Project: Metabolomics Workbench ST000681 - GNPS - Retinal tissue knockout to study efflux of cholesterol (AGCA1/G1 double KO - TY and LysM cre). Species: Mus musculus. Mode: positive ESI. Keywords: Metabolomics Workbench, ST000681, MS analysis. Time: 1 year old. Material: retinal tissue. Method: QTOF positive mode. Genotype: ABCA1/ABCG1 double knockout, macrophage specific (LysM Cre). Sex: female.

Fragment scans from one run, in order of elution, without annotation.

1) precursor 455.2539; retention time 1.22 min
455.2488 42
442.3557 66
435.1561 100
425.3071 16
399.2491 39
397.3300 5
397.2037 41
299.1617 10
119.0862 12
59.0628 76

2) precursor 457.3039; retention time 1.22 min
457.3041 53
455.2572 61
455.1701 73
442.3523 73
435.1573 100
425.3122 18
399.2485 33
397.2031 30
161.1315 15
59.0634 39

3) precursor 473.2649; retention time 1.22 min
473.2644 100
457.2993 15
456.2443 5
455.2538 11
455.1701 13
442.3517 13
435.1564 16
399.2522 8
397.2022 6
59.0629 55

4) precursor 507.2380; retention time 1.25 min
507.2348 30
501.2964 100
501.2450 7
484.3523 8
472.3398 44
472.2714 12
472.1678 9
455.2389 48
249.1162 8
59.0621 28

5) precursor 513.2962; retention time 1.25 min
513.3013 67
507.3531 14
507.3089 12
507.2349 36
501.3847 18
501.2978 100
472.3407 62
472.2524 12
455.2435 62
59.0639 29

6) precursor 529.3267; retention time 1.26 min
529.3284 70
520.3390 100
513.3038 28
507.2309 17
503.2313 13
501.3027 29
472.3439 17
455.2437 18
184.0723 73
59.0624 24

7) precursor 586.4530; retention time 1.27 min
586.4525 21
568.3404 100
550.3271 7
548.2758 7
184.0727 36

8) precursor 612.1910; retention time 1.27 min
586.4517 33
586.3500 9
586.2357 9
568.3391 100
550.3286 8
548.2820 7
415.2513 6
184.0721 16

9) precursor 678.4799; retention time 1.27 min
678.4719 77
661.4468 6
612.3573 13
586.4547 34
586.3528 8
586.2181 5
568.3366 100
548.2635 5
291.2389 4
184.0720 9

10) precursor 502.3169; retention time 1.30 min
481.1971 100
465.2228 34
405.1709 15
361.2729 88
249.1107 16
88.1115 11
59.0622 10

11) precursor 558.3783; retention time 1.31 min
558.3785 16
554.2800 20
526.2924 86
508.2836 7
502.2980 10
481.1996 11
413.2657 36
385.2724 100
361.2721 8
88.1121 5

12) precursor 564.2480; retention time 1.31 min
558.3837 19
554.2846 27
547.2720 14
526.2903 85
413.2660 39
413.1953 26
385.2718 100
279.1227 12
133.0636 37
119.0850 10

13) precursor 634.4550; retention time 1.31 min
634.4490 100
617.4286 17
610.3522 60
564.2488 9
554.2889 9
526.2915 33
413.2668 11
413.1942 18
385.2716 27
184.0719 41

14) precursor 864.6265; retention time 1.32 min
864.6218 69
634.4464 100
617.4214 21
610.3510 31
526.2871 15
413.1984 9
385.2712 11
291.2322 6
184.0728 11
133.0860 6

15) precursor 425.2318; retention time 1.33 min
371.1979 100
332.3312 9
215.0837 11
159.0199 22
133.0639 9

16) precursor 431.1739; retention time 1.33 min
431.1774 100
425.2243 5
425.1495 5
375.1134 15
371.1988 94
335.1764 6
332.3278 8
223.0511 8
215.0833 7
159.0193 8

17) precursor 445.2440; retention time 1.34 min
445.2420 17
431.1710 100
375.1120 16
371.1976 49
335.1800 5
332.3335 5
279.1120 5
243.0194 4
223.0511 10
59.0619 7

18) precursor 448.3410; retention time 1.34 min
448.3402 25
445.2480 9
431.1737 100
375.1116 17
371.1982 12
335.1729 4
319.0472 6
279.1130 6
223.0527 9

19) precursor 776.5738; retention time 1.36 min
776.5751 100
732.5486 93
591.3536 14
590.4263 8
547.3312 16
177.1123 4
133.0846 6

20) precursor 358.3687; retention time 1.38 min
358.3684 100
341.0935 8
313.1451 4
309.2066 36
281.2126 13
253.1399 9
221.1199 7
205.0849 6
193.1213 5
149.0224 43

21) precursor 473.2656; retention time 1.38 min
473.2638 84
400.3419 100
358.3682 22
341.2676 5
309.2034 4
59.0628 49

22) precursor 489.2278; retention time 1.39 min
489.2297 32
473.3279 4
473.2630 100
472.2841 6
400.3420 77
358.3671 13
59.0627 29

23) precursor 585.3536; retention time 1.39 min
585.3506 71
546.4037 100
546.3737 51
529.3716 42
496.3383 87
489.2271 13
473.2673 31
403.2322 15
400.3435 14
184.0717 49

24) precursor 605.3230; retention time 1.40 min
605.3196 76
585.3537 85
585.2266 48
546.3980 100
529.3718 40
496.3434 58
473.2641 23
400.3468 11
184.0730 22
59.0621 20

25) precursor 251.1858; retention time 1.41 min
251.1868 40
233.1135 19
205.1152 23
177.0546 8
149.0577 12
149.0235 100
125.0610 14
121.0261 14
117.0903 7
59.0514 76

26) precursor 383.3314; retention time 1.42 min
383.3286 100
369.2490 10
369.2069 54
304.1874 11
301.1424 49
207.0887 10
151.0271 33
150.0256 16
149.0227 83
119.0858 15

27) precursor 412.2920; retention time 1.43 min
395.2660 26
383.3323 100
383.2179 16
383.1497 13
369.2714 13
369.2078 41
304.1909 12
301.1415 39
149.0231 26
59.0616 11

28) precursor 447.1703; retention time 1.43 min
447.1687 87
412.2834 42
395.2685 34
383.3281 100
369.2077 23
327.1844 12
303.1827 20
301.1425 38
285.1781 21
149.0229 12

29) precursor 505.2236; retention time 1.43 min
498.3918 79
498.3392 100
481.3795 18
447.1689 94
383.3320 57
369.2101 22
303.1855 23
285.1720 24
184.0718 25
59.0631 29

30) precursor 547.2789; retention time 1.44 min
547.2822 66
530.3793 40
505.2263 27
498.3955 33
498.3472 29
489.2282 100
447.1747 31
383.3306 20
184.0719 26
59.0626 27

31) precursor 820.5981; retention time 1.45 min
820.5971 100
709.4496 70
635.3862 10
600.4669 72
415.2481 21
177.1101 3
133.0851 5

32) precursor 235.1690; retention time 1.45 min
220.1244 63
179.1042 71
135.0798 100
133.9653 16
133.0650 16
130.0660 10
107.0881 46
91.0556 19
57.0719 71
55.0588 10

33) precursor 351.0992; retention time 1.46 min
351.0948 36
327.2450 54
327.1940 18
327.1454 19
327.0778 70
327.0112 16
303.1831 100
295.2348 20
285.1743 60
235.1713 43

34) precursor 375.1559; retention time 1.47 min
375.1561 79
366.2614 100
351.1061 70
349.2979 46
327.2480 43
225.0865 38
195.1246 60
173.0563 72
157.1013 78
142.0776 60

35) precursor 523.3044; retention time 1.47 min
523.3032 100
458.3484 50
441.3201 41
375.2540 7
375.1608 10
315.1805 33
273.1805 12
185.0738 9
184.0717 22
165.0887 7

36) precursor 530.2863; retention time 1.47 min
530.2844 14
523.3697 26
523.3082 100
523.2431 10
458.3492 34
441.3214 32
389.2613 11
315.1775 21
273.1826 11
184.0738 23

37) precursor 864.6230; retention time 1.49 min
864.6339 13
693.4755 76
665.4232 100
649.4495 29
634.4544 8
547.2708 7

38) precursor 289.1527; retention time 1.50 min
273.1770 100
273.0975 5
256.2278 17
157.0995 27
142.0776 26
141.0685 26

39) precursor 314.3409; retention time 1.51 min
314.3419 63
301.1415 100
297.2460 4
273.1770 12

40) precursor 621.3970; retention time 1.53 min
621.3956 100
590.4260 12
556.4443 69
539.4139 4
534.3041 4
522.3605 3
371.2283 23

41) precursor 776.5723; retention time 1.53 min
776.5734 31
732.5480 100
621.3969 37
556.4444 10
547.3333 17

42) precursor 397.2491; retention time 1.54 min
397.2449 12
391.2765 6
391.1266 9
358.3658 100
341.0989 8
167.0308 4
149.0226 25
59.0620 17

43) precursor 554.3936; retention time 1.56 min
554.3947 5
533.2886 5
518.3823 10
518.3217 100
512.4146 46
496.3387 42
495.3924 8
459.2468 45
327.2021 14
184.0712 6

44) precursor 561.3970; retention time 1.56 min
561.3965 100
554.3997 8
550.3058 10
518.3755 11
518.3235 73
512.4141 40
496.3388 59
459.2473 39
327.2026 12
184.0726 10

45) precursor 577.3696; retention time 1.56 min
577.3697 100
561.3943 53
561.3002 10
518.3188 20
512.4155 12
496.3372 16
459.2462 9
283.2258 2

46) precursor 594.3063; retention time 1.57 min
594.3056 12
577.3704 100
561.3967 30
561.3017 5
518.3198 12
512.4174 5
496.3386 8

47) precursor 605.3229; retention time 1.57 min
605.3220 21
594.3065 19
577.3713 100
561.3990 24
518.3261 11
512.4095 4
496.3410 7
459.2470 5
59.0630 4

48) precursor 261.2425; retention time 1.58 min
189.1280 86
189.0831 8
173.1104 10
158.9927 9
145.1037 7
133.0644 100
127.0744 6
123.0895 8
98.9734 6
57.0709 12

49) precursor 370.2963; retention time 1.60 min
370.2909 11
361.1759 35
346.2749 100
227.1277 31
203.1431 13
199.1675 11
165.0909 9
157.1005 71
142.0773 18
121.0648 10

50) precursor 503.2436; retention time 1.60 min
503.2379 19
477.2148 28
435.1684 45
426.3585 100
367.1977 6
346.2782 7
229.0022 33
183.0408 17
165.0314 12
59.0628 8

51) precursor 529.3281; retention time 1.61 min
529.3217 27
503.3552 10
503.3171 16
503.2443 33
477.2102 29
435.1678 50
426.3601 100
229.0018 25
183.0421 11
59.0621 21

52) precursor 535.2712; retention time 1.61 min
533.3435 100
529.3359 5
503.2382 5
435.1719 5
426.3567 10
59.0625 12

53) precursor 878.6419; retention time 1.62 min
878.6465 28
600.4687 100
533.3439 6
415.2550 34
177.1103 4
133.0847 5

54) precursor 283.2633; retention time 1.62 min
127.1084 44
121.1025 81
114.9633 100
109.0979 31
99.0821 20
69.0731 16
57.0739 56
55.0597 29

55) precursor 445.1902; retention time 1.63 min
445.1903 55
389.2546 11
389.1846 29
389.1314 18
367.2572 5
367.1936 100
279.1151 5
271.2054 5
223.0497 7
59.0619 6

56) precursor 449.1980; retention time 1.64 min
449.1961 47
445.3745 13
445.2933 100
445.1902 60
444.3689 43
389.2542 12
389.1885 24
389.1288 16
367.1961 69
223.0559 10

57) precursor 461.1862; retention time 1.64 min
461.1862 26
454.2955 100
454.1770 38
449.1974 57
445.2900 79
445.1921 33
436.2805 18
389.1851 17
367.1924 26
313.2733 68

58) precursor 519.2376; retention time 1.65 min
519.2401 10
499.3447 11
499.1980 100
489.3170 73
473.3464 34
473.2666 11
468.3918 16
460.2498 13
457.1515 39
250.9840 6

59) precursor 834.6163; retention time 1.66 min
834.6152 77
790.5913 100
635.3801 7
591.3564 16
519.3245 7
499.1962 9
489.3178 6
133.0851 5

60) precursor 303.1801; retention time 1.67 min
286.2467 60
272.2497 59
272.2399 20
254.2156 38
244.1533 18
171.0159 15
60.0683 18
59.0625 100

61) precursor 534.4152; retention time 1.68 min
534.4141 12
522.3565 100
510.3575 23
504.3448 6
184.0729 45

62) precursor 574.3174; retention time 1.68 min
574.3239 20
557.2959 38
534.4173 22
534.3478 49
522.3578 100
510.3589 18
279.1601 41
184.0738 16
149.0229 17
119.0856 23

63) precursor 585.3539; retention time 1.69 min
574.3249 25
557.2912 64
534.4153 20
534.3483 45
522.3555 100
510.3595 19
423.2194 11
279.1599 56
205.0866 19
149.0239 23

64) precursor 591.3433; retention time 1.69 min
591.3496 100
585.3536 36
585.2325 18
574.3335 18
557.2931 73
534.4207 32
534.3510 49
522.3569 98
279.1594 49
59.0617 23

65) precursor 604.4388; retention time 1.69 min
591.3447 100
585.3578 19
574.3182 21
557.3007 38
557.2747 13
534.4125 15
534.3491 35
522.3574 69
510.3541 23
279.1592 33

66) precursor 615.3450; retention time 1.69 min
615.3535 100
604.4080 10
591.3461 54
585.2309 10
574.3254 10
557.2948 31
534.3486 20
522.3564 32
279.1599 12
59.0626 20

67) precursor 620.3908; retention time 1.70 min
620.3870 13
615.4172 5
615.3499 100
604.4530 7
604.4212 5
591.3430 35
585.3500 10
557.2923 12
534.3458 8
522.3590 21

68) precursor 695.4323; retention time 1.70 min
620.3942 40
620.3311 12
615.3469 100
604.4501 17
591.3449 31
585.3522 12
585.2491 11
557.3000 14
522.3579 21
367.1915 31

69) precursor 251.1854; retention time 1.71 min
251.1817 95
233.1156 28
175.1310 12
149.0567 39
149.0242 100
121.0334 15
121.0225 5
59.0604 37
59.0516 68
57.0350 21

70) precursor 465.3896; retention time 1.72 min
465.3923 7
435.2985 5
435.2498 5
435.1651 23
424.3608 91
407.3355 51
239.1464 100
228.9993 15
183.0401 7
165.0302 6

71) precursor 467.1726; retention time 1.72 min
465.4017 7
465.3314 12
465.2905 10
465.1795 8
435.3026 6
435.1696 25
424.3636 100
407.3350 66
239.1501 71
183.0406 7

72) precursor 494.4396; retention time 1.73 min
494.4470 17
467.1828 14
465.3935 13
435.2825 14
435.1667 33
424.3650 100
407.3371 72
239.1489 69
229.0044 16
88.1115 17

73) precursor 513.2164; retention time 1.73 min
513.2182 24
495.3933 33
494.3543 12
457.1515 48
424.3691 10
328.2069 18
327.2025 100
184.0721 19
177.1102 11
133.0853 17

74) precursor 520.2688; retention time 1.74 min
513.4204 58
513.2111 16
512.4147 100
512.3565 12
503.2448 44
495.3921 15
457.1512 42
328.2043 13
327.2026 41
119.0852 12

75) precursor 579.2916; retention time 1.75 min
550.3062 54
549.1553 8
533.2896 60
513.4217 8
512.4184 11
503.2430 14
309.1343 8
301.1407 100
279.1238 6
237.1639 13

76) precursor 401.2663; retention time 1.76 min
401.2694 100
384.1613 7
363.2889 27
311.2945 11
309.2385 7
299.1935 7
251.0474 4
221.1156 5
195.1184 17
59.0617 11

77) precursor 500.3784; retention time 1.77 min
500.3802 8
477.2162 52
458.1499 7
435.1673 100
429.3171 95
401.2639 9
379.1090 16
229.0013 61
183.0406 25
165.0308 19

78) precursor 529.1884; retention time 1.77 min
529.1878 49
500.3780 22
500.2037 43
477.2197 50
473.1233 36
458.1546 25
435.1707 100
429.3167 91
379.1066 19
229.0012 47

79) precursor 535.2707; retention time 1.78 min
535.2709 45
532.3372 100
529.1914 8
473.2621 38
473.1227 8
435.1702 12
429.3170 10
327.2901 15
146.9809 7
59.0624 23

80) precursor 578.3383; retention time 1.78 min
578.3428 18
535.2685 77
532.3354 100
500.2012 6
473.2645 31
473.1229 7
435.1665 12
429.3224 10
327.2910 13
88.1130 9

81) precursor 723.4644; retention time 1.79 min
723.4639 44
658.5110 100
614.4811 12
459.2792 25

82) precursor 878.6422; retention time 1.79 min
878.6371 15
723.4661 100
658.5084 93
614.4842 11
459.2794 19

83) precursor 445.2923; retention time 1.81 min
445.2965 68
410.3202 11
410.2770 33
410.2529 16
407.2761 12
393.2314 14
341.2678 100
341.1000 14
319.2836 20
59.0620 12

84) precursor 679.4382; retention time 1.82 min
679.4373 100
538.3511 17
480.3285 26
465.1878 2
462.2913 2
445.2913 10
445.2275 3
341.2674 4
339.2887 8
184.0728 13

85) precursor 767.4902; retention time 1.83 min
767.4916 75
707.4896 86
679.4406 100
538.3496 7
480.3430 9

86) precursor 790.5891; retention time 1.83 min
790.5884 100
767.4913 64
707.4929 36
679.4384 47
591.3601 9
480.3444 4
133.0859 4

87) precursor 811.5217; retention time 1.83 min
811.5207 13
790.5923 100
767.4930 42
707.4943 22
679.4368 26
591.3581 12

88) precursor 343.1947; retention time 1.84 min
343.1986 100
302.1490 23
284.2724 13
249.0801 4
163.0872 3
163.0741 6
139.0095 3
71.9542 2
59.0624 13
56.9703 6

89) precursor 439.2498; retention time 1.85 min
439.2477 55
391.2806 27
380.3420 49
363.3083 100
343.1958 23
251.0464 12
195.1219 76
167.0320 13
149.0226 69
135.0796 16

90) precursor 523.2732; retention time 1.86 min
523.2694 13
510.3567 61
492.3445 24
327.2901 9
184.0736 100
124.9998 9
59.0630 7

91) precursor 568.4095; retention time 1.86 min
568.4087 13
549.3066 21
548.3109 13
510.3548 100
492.3449 6
184.0731 14

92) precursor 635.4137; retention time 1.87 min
635.4121 72
570.4589 100
553.4329 5
512.3615 6
510.3593 7
371.2287 38
177.1117 5
133.0863 5

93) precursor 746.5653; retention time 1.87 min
746.5643 51
702.5379 100
635.4089 11
570.4586 5
547.3315 5
503.3061 21
133.0859 5

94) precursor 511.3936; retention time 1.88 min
509.7303 6
493.3486 58
435.1706 8
328.2928 7
229.0035 4
185.0762 35
184.0731 100
125.0000 6
105.1109 7
104.1076 20

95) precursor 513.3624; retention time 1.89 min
513.3625 31
511.3594 100
493.3473 18
457.1498 20
185.0763 16
184.0730 51

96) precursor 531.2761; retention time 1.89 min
531.2806 7
513.3625 73
513.2138 17
511.3590 100
495.3552 7
493.3472 15
457.1473 55
186.0768 6
185.0766 8
184.0728 20

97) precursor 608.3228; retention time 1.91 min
608.3232 78
591.3858 100
575.4081 21
548.2994 7
533.3347 5
492.2758 5

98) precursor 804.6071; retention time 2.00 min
804.6061 100
591.3596 11
503.3349 45
503.2563 4
447.1963 2
316.2847 2
177.1117 2
133.0855 3

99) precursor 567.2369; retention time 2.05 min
567.2401 25
510.3567 100
492.3460 18
184.0728 41
59.0623 7

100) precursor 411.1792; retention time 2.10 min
411.1826 13
397.2852 10
397.1995 77
380.3404 7
329.2466 100
329.1928 21
263.1287 12
135.0794 10
133.0643 50
119.0853 10

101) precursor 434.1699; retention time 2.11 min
425.2664 100
397.2018 6
378.0943 11
336.1804 6
329.2444 5

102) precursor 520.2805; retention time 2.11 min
503.2556 10
482.4054 100
465.3778 24
434.1550 6
425.2667 6
283.1750 66
177.1113 7
133.0845 7

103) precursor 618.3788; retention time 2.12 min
618.3786 100
604.3621 9
589.3282 26
531.2733 2
88.1124 22

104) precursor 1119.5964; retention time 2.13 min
1078.5619 20
589.3284 41
548.3007 12
531.2756 100
411.1790 5
397.2018 10

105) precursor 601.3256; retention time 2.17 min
601.3230 36
576.3271 100
569.2306 96
553.2537 41
531.2762 19
71.0619 13

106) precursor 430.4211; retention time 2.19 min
430.4261 27
428.3750 100
386.4006 38
369.3013 5

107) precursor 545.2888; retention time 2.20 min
545.2922 21
489.2202 30
443.3355 100
441.2409 6
433.1554 20
430.4287 12
428.3747 25
377.0930 47
321.0303 19
147.0215 5

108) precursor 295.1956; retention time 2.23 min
295.1953 47
274.2737 44
274.1678 6
149.0222 100
133.0660 12
56.9669 8

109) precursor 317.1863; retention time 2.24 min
317.1862 10
313.2060 18
301.2110 69
301.1405 100

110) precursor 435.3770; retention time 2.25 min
435.3759 10
415.2826 35
415.2211 11
401.2675 25
399.3092 50
373.2260 9
355.2855 16
355.2180 13
331.2150 63
313.2053 100

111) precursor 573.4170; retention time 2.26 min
573.4111 100
435.3701 16
415.2788 30
415.2182 11
401.2646 26
399.3085 47
355.2831 18
331.2168 55
317.1855 14
313.2047 85

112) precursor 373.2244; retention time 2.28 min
373.2237 62
371.2555 100
371.1933 9
371.1653 7
336.1240 10
331.2170 49
313.2064 56
279.0922 7
149.0225 55
59.0614 7

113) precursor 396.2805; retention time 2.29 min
383.3326 15
383.1986 66
373.2276 10
355.2177 12
336.2186 5
331.2163 56
313.2054 100
295.1947 17

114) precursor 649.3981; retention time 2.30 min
584.4742 100
567.4478 4
371.2287 30

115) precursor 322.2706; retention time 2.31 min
322.2743 100
239.1455 7
151.0957 6
115.0768 10
84.0785 3
59.0553 7

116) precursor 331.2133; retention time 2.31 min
331.2122 67
322.2722 100
322.1895 17
300.2588 27
235.1480 86
220.1327 30
220.1209 55
150.0273 22
149.0227 34
91.0535 18

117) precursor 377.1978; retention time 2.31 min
331.2112 99
331.1457 88
322.2730 77
314.1433 23
313.2018 74
305.2721 16
235.1487 59
220.1229 100
205.0973 17
149.0240 17

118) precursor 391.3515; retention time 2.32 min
377.3044 12
377.1978 14
331.2162 26
331.1490 13
322.2736 7
313.2055 27
235.1467 10
220.1256 14
167.0338 15
149.0222 100
